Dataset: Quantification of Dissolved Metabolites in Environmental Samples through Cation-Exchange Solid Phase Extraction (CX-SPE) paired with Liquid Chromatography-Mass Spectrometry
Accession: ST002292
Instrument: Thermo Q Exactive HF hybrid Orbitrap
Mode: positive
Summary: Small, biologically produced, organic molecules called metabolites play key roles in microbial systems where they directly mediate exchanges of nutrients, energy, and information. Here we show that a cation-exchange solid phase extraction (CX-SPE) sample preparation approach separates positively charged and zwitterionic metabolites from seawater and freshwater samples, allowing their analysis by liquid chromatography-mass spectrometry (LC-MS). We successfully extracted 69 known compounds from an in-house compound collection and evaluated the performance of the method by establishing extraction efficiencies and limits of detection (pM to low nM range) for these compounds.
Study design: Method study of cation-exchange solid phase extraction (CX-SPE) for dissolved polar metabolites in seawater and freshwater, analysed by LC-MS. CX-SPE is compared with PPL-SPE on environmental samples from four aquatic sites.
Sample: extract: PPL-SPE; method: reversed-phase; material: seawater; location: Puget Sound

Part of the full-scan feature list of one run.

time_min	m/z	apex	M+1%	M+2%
1.20	201.075	6.9e4	-	-
1.20	213.925	6.8e4	-	-
1.20	169.122	6.5e4	-	-
1.20	97.029	2.1e5	-	-
1.20	187.094	1.1e5	-	-
1.20	210.170	1.0e5	-	-
1.20	195.959	9.5e4	-	-
1.20	390.187	8.7e4	-	-
1.20	201.112	6.9e4	-	-
1.20	354.059	6.9e4	-	-
1.20	382.114	6.8e4	-	-
1.20	411.140	6.4e4	-	-
1.21	236.149	1.9e5	-	-
1.21	359.229	1.6e5	-	-
1.21	264.181	1.5e5	-	-
1.21	159.077	8.0e4	-	-
1.22	111.056	1.2e5	-	-
1.22	127.050	1.1e5	-	-
1.22	208.047	9.5e4	-	-
1.22	310.140	7.1e4	-	-
1.22	117.091	2.9e5	-	-
1.22	152.128	2.3e5	-	-
1.22	148.977	1.6e5	-	-
1.22	341.087	8.5e4	-	-
1.22	219.054	8.1e4	-	-
1.22	230.085	7.9e4	-	-
1.22	128.055	7.5e4	-	-
1.22	357.082	7.5e4	-	-
1.22	294.145	7.1e4	-	-
1.22	434.130	6.9e4	-	-
1.23	155.118	7.8e4	-	-
1.23	199.060	7.6e4	-	-
1.23	206.118	6.8e4	-	-
1.23	100.510	6.7e4	-	-
1.23	332.182	2.0e5	-	-
1.23	145.050	1.5e5	-	-
1.23	116.547	9.1e4	-	-
1.23	237.075	7.2e4	-	-
1.23	295.093	7.2e4	-	-
1.23	130.065	6.5e4	-	-
1.24	223.097	1.2e5	-	-
1.24	229.072	7.8e4	-	-
1.25	116.071	4.3e5	-	-
1.25	188.038	2.4e5	-	-
1.25	114.055	1.1e5	-	-
1.25	392.119	6.6e4	-	-
1.26	261.145	2.3e5	-	-
1.26	312.144	7.7e4	-	-
1.26	460.145	7.2e4	-	-
1.26	165.066	6.9e4	-	-
1.26	245.096	6.9e4	-	-
1.26	138.091	2.9e5	-	-
1.26	246.097	9.0e4	-	-
1.26	258.134	6.5e4	-	-
1.27	153.055	2.1e5	-	-
1.27	102.128	9.2e4	-	-
1.27	296.124	6.9e4	-	-
1.27	189.076	3.9e5	-	-
1.27	138.055	1.6e5	-	-
1.27	264.160	1.3e5	-	-
1.27	264.144	1.2e5	-	-
1.27	197.081	1.0e5	-	-
1.27	188.071	8.3e4	-	-
1.27	232.120	8.2e4	-	-
1.27	268.050	6.6e4	-	-
1.27	252.160	6.4e4	-	-
1.28	234.134	2.4e5	-	-
1.28	292.176	1.8e5	-	-
1.28	211.058	1.5e5	-	-
1.28	171.102	1.2e5	-	-
1.28	161.081	9.1e4	-	-
1.28	128.144	8.7e4	-	-
1.28	155.042	8.7e4	-	-
1.28	94.046	7.0e4	-	-
1.28	339.155	7.0e4	-	-
1.28	99.081	2.2e5	-	-
1.29	98.061	1.7e5	-	-
1.29	90.948	1.2e5	-	-
1.29	151.062	1.2e5	-	-
1.29	213.925	7.6e4	-	-
1.29	124.041	6.4e4	-	-
1.30	183.099	2.6e5	-	-
1.30	165.055	8.2e4	-	-
1.31	125.096	3.4e5	-	-
1.31	224.128	9.6e4	-	-
1.31	329.087	6.7e4	-	-
1.31	378.140	6.5e4	-	-
1.31	156.066	3.4e5	-	-
1.31	177.112	8.4e4	-	-
1.31	280.176	7.7e4	-	-
1.31	301.092	7.2e4	-	-
1.31	156.041	6.4e4	-	-
1.32	198.076	2.7e5	-	-
1.32	195.123	9.0e4	-	-
1.32	323.102	7.9e4	-	-
1.32	228.087	7.7e4	-	-
1.32	373.113	7.2e4	-	-
1.32	166.123	3.3e5	-	-
1.32	133.086	1.2e5	-	-
1.32	121.101	8.1e4	-	-
